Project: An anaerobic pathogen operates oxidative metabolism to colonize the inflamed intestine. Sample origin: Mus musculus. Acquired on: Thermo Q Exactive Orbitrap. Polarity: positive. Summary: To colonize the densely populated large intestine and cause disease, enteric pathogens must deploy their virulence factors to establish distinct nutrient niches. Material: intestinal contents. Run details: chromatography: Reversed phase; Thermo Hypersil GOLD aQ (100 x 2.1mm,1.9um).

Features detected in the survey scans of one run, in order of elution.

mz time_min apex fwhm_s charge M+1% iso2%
119.065 1.43 1.1e6 2 - - -
184.061 1.43 6.7e6 2 1 7 -
158.093 1.43 4.6e6 2 1 7 10
215.103 1.43 3.7e6 3 1 13 -
238.155 1.43 2.4e6 2 1 17 -
204.134 1.43 2.3e6 4 - - -
162.095 1.43 1.3e6 2 - - -
86.035 1.43 1.2e6 2 - - -
154.050 1.43 1.2e6 2 - - -
264.098 1.43 8.8e5 2 - - -
188.056 1.43 8.4e5 3 - - -
268.093 1.43 8.4e6 2 1 13 3
246.145 1.43 2.7e6 4 - - -
317.191 1.43 9.4e5 2 - - -
200.103 1.44 3.4e6 2 1 10 -
226.108 1.44 1.1e6 3 - - -
346.091 1.44 6.5e6 2 1 11 -
186.124 1.44 2.4e6 2 1 10 86
365.182 1.44 2.2e6 3 1 21 -
174.076 1.44 1.6e6 3 - - -
309.167 1.44 1.3e6 3 1 16 -
269.101 1.44 8.4e5 2 - - -
213.123 1.45 5.1e6 3 1 10 -
136.062 1.45 2.1e6 2 - - -
346.124 1.45 1.8e6 6 1 18 -
131.064 1.45 1.6e6 2 - - -
267.145 1.45 1.6e6 3 - - -
183.095 1.45 1.1e6 2 2 25 -
377.222 1.45 1.0e6 2 1 17 -
231.145 1.45 3.4e6 3 1 9 -
245.161 1.45 2.8e6 2 1 10 -
189.115 1.45 2.7e6 2 2 16 -
256.093 1.45 2.1e6 3 1 13 -
156.077 1.45 1.6e6 3 - - -
375.235 1.45 1.5e6 2 1 19 -
184.108 1.45 1.1e6 3 - - -
341.146 1.45 8.0e5 3 - - -
291.155 1.46 3.3e6 3 1 15 -
317.218 1.46 2.9e6 3 1 15 -
195.129 1.46 2.1e6 2 2 21 -
389.251 1.46 1.3e6 2 1 20 -
236.113 1.46 1.2e6 3 - - -
222.080 1.46 8.6e5 3 - - -
219.134 1.46 4.0e6 2 1 9 -
159.113 1.46 2.6e6 2 - - -
201.627 1.46 1.6e6 2 2 17 -
148.097 1.46 1.4e6 2 - - -
243.637 1.46 1.3e6 2 2 22 -
227.103 1.46 1.2e6 3 - - -
160.108 1.46 1.1e6 2 - - -
288.203 1.46 8.9e5 3 - - -
180.124 1.47 5.3e6 2 2 15 -
110.060 1.47 4.4e6 1 1 7 -
402.246 1.47 1.3e6 3 1 24 -
162.076 1.47 1.1e6 3 - - -
360.140 1.47 9.6e5 4 - - -
331.166 1.47 8.2e5 2 - - -
269.150 1.47 6.5e6 2 1 14 -
359.240 1.47 3.8e6 2 1 17 -
203.139 1.47 1.7e6 3 1 11 -
112.076 1.47 1.4e6 2 - - -
305.134 1.47 1.1e6 3 1 21 -
180.136 1.47 5.7e6 2 2 20 -
359.265 1.47 1.5e6 2 1 20 -
130.050 1.48 8.9e6 1 - - -
294.181 1.48 4.7e6 2 1 16 -
147.594 1.48 4.5e6 2 - - -
362.086 1.48 3.0e6 2 1 12 -
195.124 1.48 2.2e6 3 2 23 -
186.118 1.48 1.8e6 3 2 19 -
292.129 1.48 1.8e6 2 1 16 -
148.061 1.48 1.2e6 3 - - -
120.081 1.48 1.2e6 2 - - -
123.044 1.48 4.7e6 3 1 8 -
389.239 1.48 2.5e6 2 1 18 -
172.061 1.48 2.4e6 3 1 8 -
119.049 1.48 2.3e6 3 1 9 -
289.151 1.48 2.3e6 3 1 13 -
147.044 1.48 2.2e6 3 1 9 -
288.192 1.48 1.9e6 3 1 15 -
91.055 1.48 1.8e6 2 - - -
212.053 1.48 1.5e6 3 - - -
212.103 1.48 1.5e6 2 - - -
95.049 1.48 1.2e6 2 - - -
363.155 1.49 1.5e6 2 1 25 -
269.161 1.50 3.6e6 3 1 14 -
445.277 1.50 1.6e6 3 1 19 -
413.214 1.50 8.0e5 3 1 24 -
223.142 1.50 2.1e6 3 2 22 -
272.124 1.50 1.5e6 3 - - -
260.161 1.50 3.3e6 3 1 12 -
230.642 1.50 3.0e6 3 - - -
460.277 1.50 1.9e6 3 1 19 -
401.167 1.50 1.3e6 4 1 17 -
136.062 1.51 3.8e6 2 1 7 -
118.086 1.51 2.9e6 1 1 6 -
279.101 1.51 8.5e5 3 1 19 -
375.192 1.52 2.6e6 3 1 22 -
567.191 1.52 2.5e6 2 1 21 -
188.116 1.52 2.0e6 3 2 18 -
282.083 1.52 2.0e6 2 1 12 19
375.224 1.52 1.9e6 2 1 20 -
216.645 1.52 1.3e6 3 2 27 -
270.181 1.52 1.2e6 3 1 13 -
285.096 1.52 1.0e6 2 - - -
417.246 1.52 1.0e6 2 1 21 -
200.121 1.52 9.8e5 3 - - -
535.201 1.52 8.1e5 2 1 22 -
432.282 1.52 8.1e5 2 - - -
173.116 1.52 2.3e6 3 2 15 -
345.224 1.52 1.8e6 3 1 14 -
209.126 1.52 1.3e6 3 2 21 -
242.114 1.52 1.2e6 4 - - -
240.087 1.52 8.0e5 4 - - -
200.103 1.53 3.7e6 3 1 9 -
118.086 1.53 2.3e6 12 - - -
306.148 1.54 3.5e6 3 - - -
138.049 1.54 2.6e6 1 - - -
230.114 1.54 1.8e6 3 1 11 -
450.162 1.54 1.4e6 2 1 20 -
520.190 1.54 9.5e5 2 1 16 -
552.180 1.54 3.5e6 2 1 22 -
194.632 1.54 8.0e5 4 - - -
174.124 1.55 8.4e6 2 1 8 -
141.034 1.55 7.4e6 2 1 5 -
102.128 1.55 6.6e6 1 - - -
233.150 1.55 6.1e6 1 - - -
180.136 1.55 5.7e6 1 - - -
219.134 1.55 4.3e6 3 1 12 -
297.145 1.55 3.0e6 3 1 15 -
288.119 1.55 2.1e6 5 - - -
291.070 1.55 1.1e6 3 1 14 -
311.124 1.55 1.1e6 3 1 18 -
273.076 1.55 5.8e6 3 1 13 -
247.129 1.55 3.7e6 3 1 12 -
541.157 1.55 3.3e6 2 1 20 -
138.043 1.55 9.6e5 3 - - -
388.255 1.56 8.3e5 3 1 17 -
501.230 1.56 1.1e6 2 1 27 -
329.182 1.56 9.6e5 5 1 16 -
260.197 1.56 9.3e5 3 1 19 -
234.153 1.56 8.4e5 3 - - -
180.136 1.57 7.9e6 2 2 19 -
359.265 1.57 2.7e6 2 1 20 -
524.174 1.57 1.6e6 3 1 22 -
230.102 1.57 1.5e6 3 1 11 -
176.056 1.57 9.2e5 3 - - -
172.108 1.57 6.3e6 1 - - -
256.093 1.57 5.9e6 3 1 11 2
221.096 1.57 2.4e6 3 1 7 -
259.129 1.57 2.3e6 5 1 11 -
252.151 1.57 1.6e6 3 2 27 -
449.240 1.57 9.1e5 3 1 26 -
113.034 1.58 8.4e5 3 - - -
172.108 1.58 8.6e6 2 1 7 -
283.140 1.59 7.9e5 3 - - -
203.118 1.59 9.1e5 2 2 21 -
215.139 1.60 3.3e6 3 1 11 -
318.166 1.60 8.8e5 3 1 15 -
273.119 1.60 1.6e6 3 1 10 -
159.149 1.60 1.4e6 3 1 10 -
237.145 1.60 9.2e5 2 2 22 -
331.125 1.60 8.1e5 3 - - -
194.140 1.61 1.2e6 3 2 24 -
140.082 1.61 8.9e5 3 - - -
260.161 1.61 4.3e6 3 1 12 -
333.177 1.61 1.9e6 3 1 13 -
180.124 1.61 9.4e5 3 2 19 -
209.637 1.61 8.8e5 3 - - -
152.057 1.61 7.5e6 1 - - -
300.119 1.61 3.3e6 3 1 12 -
322.187 1.61 2.5e6 2 1 17 -
161.598 1.61 2.2e6 2 2 18 -
233.108 1.61 1.6e6 4 2 25 -
620.204 1.61 1.0e6 3 1 25 -
212.092 1.61 8.9e5 3 1 10 -
271.140 1.62 8.3e6 1 - - -
269.161 1.62 3.2e6 2 1 13 -
465.210 1.62 2.0e6 3 1 21 -
221.092 1.62 2.0e6 3 1 10 -
234.097 1.62 1.3e6 3 1 11 -
342.166 1.62 1.1e6 3 1 18 -
121.065 1.63 2.1e6 3 1 11 -
304.150 1.63 1.2e6 3 1 15 -
226.155 1.63 2.2e6 3 1 11 -
138.092 1.63 1.1e6 2 - - -
142.098 1.64 3.3e6 3 1 7 5
206.103 1.64 1.2e6 3 1 10 -
276.108 1.64 8.4e5 3 1 15 -
101.024 1.64 5.3e6 3 1 4 -
294.118 1.64 2.1e6 3 1 11 -
375.224 1.64 1.8e6 3 1 16 -
213.980 1.64 1.0e6 3 - - -
208.072 1.64 9.3e5 3 - - -
174.124 1.64 2.6e6 2 1 9 -
188.116 1.64 1.6e6 3 2 15 -
188.056 1.64 1.2e6 3 - - -
206.085 1.65 1.6e6 3 1 10 -
239.103 1.65 9.5e5 3 1 14 -
178.090 1.66 6.7e6 3 1 7 5
